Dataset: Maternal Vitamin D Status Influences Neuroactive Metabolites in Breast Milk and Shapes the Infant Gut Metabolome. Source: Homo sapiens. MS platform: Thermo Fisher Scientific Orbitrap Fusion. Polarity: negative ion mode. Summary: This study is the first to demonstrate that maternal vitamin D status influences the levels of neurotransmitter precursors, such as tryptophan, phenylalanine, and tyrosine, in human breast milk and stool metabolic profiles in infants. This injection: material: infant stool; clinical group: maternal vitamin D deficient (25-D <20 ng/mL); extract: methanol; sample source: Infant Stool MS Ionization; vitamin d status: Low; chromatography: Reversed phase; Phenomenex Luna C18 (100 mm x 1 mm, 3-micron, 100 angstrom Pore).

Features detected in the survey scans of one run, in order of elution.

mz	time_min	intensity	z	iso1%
423.2749	14.94	6.0e4	1	31
513.2342	14.95	4.1e4	1	29
112.9855	14.96	5.8e4	-	-
552.3404	14.97	2.3e4	-	-
470.2840	14.97	5.2e4	-	-
243.1238	14.98	1.1e5	1	13
209.0819	14.98	4.3e4	-	-
273.1246	14.98	3.7e4	1	19
317.1140	15.00	8.4e4	1	17
245.1394	15.00	6.1e4	-	-
174.9561	15.00	5.6e4	-	-
488.1782	15.00	5.1e4	-	-
461.1850	15.00	4.8e4	-	-
117.9286	15.02	4.6e4	-	-
397.1501	15.02	2.2e4	-	-
185.0819	15.02	3.1e4	-	-
409.2593	15.02	2.7e4	1	26
455.2650	15.02	2.2e4	-	-
207.9312	15.04	9.1e4	-	-
485.2756	15.04	5.1e4	-	-
209.0819	15.04	3.8e4	-	-
466.2306	15.09	3.9e4	1	21
281.1394	15.10	3.5e4	1	21
443.1935	15.11	2.6e4	1	26
332.0197	15.12	2.8e4	1	14
145.0506	15.12	4.6e4	-	-
430.2808	15.12	2.0e4	-	-
264.1242	15.13	1.1e5	1	16
583.2557	15.13	3.7e4	1	39
283.1187	15.14	2.5e4	-	-
117.9286	15.15	4.9e4	-	-
411.1294	15.16	2.4e4	-	-
117.0192	15.18	7.0e4	-	-
490.2765	15.18	2.3e4	-	-
409.2229	15.20	2.6e4	1	25
517.2841	15.22	4.4e4	-	-
273.1709	15.22	4.0e4	1	18
425.2179	15.23	2.7e4	1	27
299.1035	15.28	2.2e4	-	-
195.1390	15.29	3.2e4	-	-
402.2494	15.29	2.6e4	1	24
489.2705	15.29	2.2e4	-	-
229.1081	15.29	2.2e4	-	-
213.1496	15.29	2.1e4	-	-
239.1289	15.31	1.1e5	1	16
332.1331	15.31	2.1e4	-	-
117.9286	15.32	4.9e4	-	-
331.1297	15.34	9.6e4	-	-
269.1032	15.35	1.2e5	1	14
297.0978	15.35	4.4e4	1	14
155.0714	15.35	2.1e4	-	-
525.2706	15.36	5.9e4	1	30
411.2386	15.36	3.4e4	-	-
458.2759	15.36	3.0e4	-	-
313.1193	15.37	6.5e4	1	19
333.1453	15.37	6.0e4	1	20
243.0874	15.37	4.2e4	-	-
414.1669	15.37	3.3e4	1	25
301.1192	15.37	3.3e4	-	-
188.0928	15.37	3.5e4	-	-
296.1250	15.37	3.0e4	1	28
360.2389	15.38	6.6e4	1	25
144.1029	15.38	2.8e4	-	-
283.1550	15.39	4.7e4	1	18
171.1390	15.39	2.8e4	-	-
483.2600	15.41	2.3e4	1	29
508.0224	15.42	2.8e4	1	18
454.2194	15.43	6.0e4	1	25
531.1922	15.43	2.3e4	1	20
283.1187	15.44	1.2e5	1	15
522.2934	15.44	2.2e4	-	-
421.2594	15.45	9.1e4	-	-
259.1089	15.45	4.8e4	1	14
404.2651	15.45	2.3e4	-	-
530.1889	15.46	9.4e4	-	-
499.3277	15.46	4.1e4	1	32
319.1296	15.47	3.9e4	1	19
422.2628	15.48	2.5e4	-	-
201.1133	15.50	4.6e4	-	-
244.0827	15.50	2.9e4	-	-
245.1394	15.50	2.9e4	-	-
199.0976	15.51	8.2e4	1	11
507.2600	15.52	1.0e5	1	29
469.2267	15.52	1.3e5	1	34
227.0925	15.52	5.7e4	-	-
117.0192	15.55	6.9e4	-	-
299.1035	15.56	3.3e4	1	23
130.0590	15.58	5.1e4	1	11
492.2895	15.59	3.8e4	1	19
331.1297	15.59	5.8e4	1	20
286.0390	15.59	3.4e4	-	-
237.1132	15.59	2.9e4	-	-
145.0506	15.60	4.3e4	-	-
587.2871	15.61	1.3e5	1	37
432.2965	15.61	3.5e4	1	26
239.1653	15.63	2.2e4	-	-
428.2651	15.64	7.6e4	1	26
568.1972	15.67	1.2e5	1	32
541.2112	15.67	5.5e4	1	37
551.2348	15.67	2.8e4	1	29
179.0350	15.67	2.1e4	-	-
459.2520	15.68	9.3e4	1	27
519.2631	15.68	2.2e4	-	-
499.2773	15.68	2.1e4	1	26
491.2627	15.69	8.3e4	1	32
151.0400	15.72	2.1e4	-	-
469.3028	15.73	3.0e4	-	-
317.1140	15.74	7.3e4	1	17
313.1193	15.74	5.4e4	-	-
495.2964	15.74	4.7e4	-	-
465.1953	15.74	2.2e4	-	-
345.2278	15.75	2.5e4	-	-
409.2229	15.76	3.2e4	-	-
281.1030	15.76	2.2e4	-	-
229.1081	15.77	2.2e4	-	-
253.0507	15.78	2.7e4	1	20
459.1694	15.78	9.3e4	-	-
356.1823	15.78	3.0e4	-	-
530.2876	15.79	2.2e4	-	-
499.3277	15.80	9.3e4	1	32
453.2857	15.80	4.0e4	1	27
303.2176	15.82	2.8e4	1	19
460.1728	15.82	2.4e4	-	-
145.9308	15.84	8.4e4	-	-
481.2304	15.85	4.4e4	1	23
145.0506	15.85	4.1e4	-	-
208.0649	15.87	1.0e5	-	-
614.3542	15.87	2.1e4	-	-
200.1293	15.88	1.0e5	1	11
117.9286	15.88	4.3e4	-	-
232.1013	15.88	2.9e4	-	-
386.2545	15.88	2.1e4	1	36
485.2215	15.89	2.3e4	-	-
363.2173	15.89	2.1e4	1	33
131.0713	15.91	6.3e4	-	-
273.1709	15.91	3.2e4	-	-
529.2842	15.92	6.9e4	-	-
239.0777	15.92	2.8e4	-	-
509.3121	15.92	2.7e4	1	36
413.2001	15.92	2.2e4	-	-
466.1984	15.93	1.4e5	1	27
285.0831	15.94	6.3e4	1	9
505.2445	15.94	4.5e4	1	33
536.3230	15.94	4.1e4	1	38
274.9865	15.94	3.1e4	-	-
468.2141	15.95	8.4e4	-	-
145.0506	15.95	4.2e4	-	-
384.1773	15.96	4.0e4	1	22
197.0432	15.96	2.4e4	-	-
436.0856	15.98	2.2e4	-	-
231.1602	16.00	2.5e4	-	-
500.1960	16.00	2.2e4	1	30
492.2896	16.00	2.2e4	-	-
117.0192	16.03	6.4e4	-	-
497.3121	16.06	1.1e5	1	30
268.1637	16.07	3.0e4	-	-
340.2853	16.08	4.4e4	1	21
244.9987	16.08	3.2e4	-	-
411.2386	16.09	7.3e4	1	25
287.1864	16.09	6.3e4	1	19
384.2752	16.10	8.0e4	1	22
188.0928	16.10	8.2e4	1	10
384.2501	16.10	6.3e4	1	24
386.2909	16.10	5.7e4	1	26
273.1246	16.11	8.4e4	-	-
144.1030	16.11	6.4e4	-	-
498.2686	16.11	2.1e4	1	29
242.1843	16.12	2.6e4	-	-
360.2752	16.12	2.4e4	1	18
465.2494	16.13	3.5e4	1	29
529.3384	16.14	2.4e4	1	29
467.2110	16.16	7.4e4	-	-
464.3018	16.16	3.8e4	1	32
583.2558	16.19	1.0e5	1	37
383.1531	16.19	3.6e4	-	-
532.3031	16.19	3.5e4	-	-
373.1864	16.19	3.3e4	1	20
299.1247	16.20	3.0e4	-	-
191.1078	16.21	5.4e4	1	16
490.2633	16.21	2.2e4	-	-
281.1030	16.21	2.1e4	-	-
145.0506	16.22	4.3e4	-	-
235.0976	16.22	3.4e4	-	-
454.2809	16.23	2.1e4	-	-
271.1664	16.23	2.4e4	-	-
461.1851	16.25	8.3e4	1	24
393.1916	16.25	7.7e4	1	23
531.2998	16.26	1.1e5	-	-
411.1559	16.26	5.5e4	1	26
541.2112	16.30	3.0e4	1	33
258.0442	16.31	6.7e4	-	-
491.2627	16.31	5.2e4	1	29
459.2519	16.32	4.9e4	1	29
568.1971	16.32	4.8e4	1	40
402.1879	16.32	2.3e4	-	-
532.2046	16.32	1.1e5	-	-
401.2291	16.32	7.3e4	1	23
530.1890	16.33	9.1e4	1	27
413.1716	16.36	8.7e4	1	22
533.2078	16.36	2.7e4	-	-
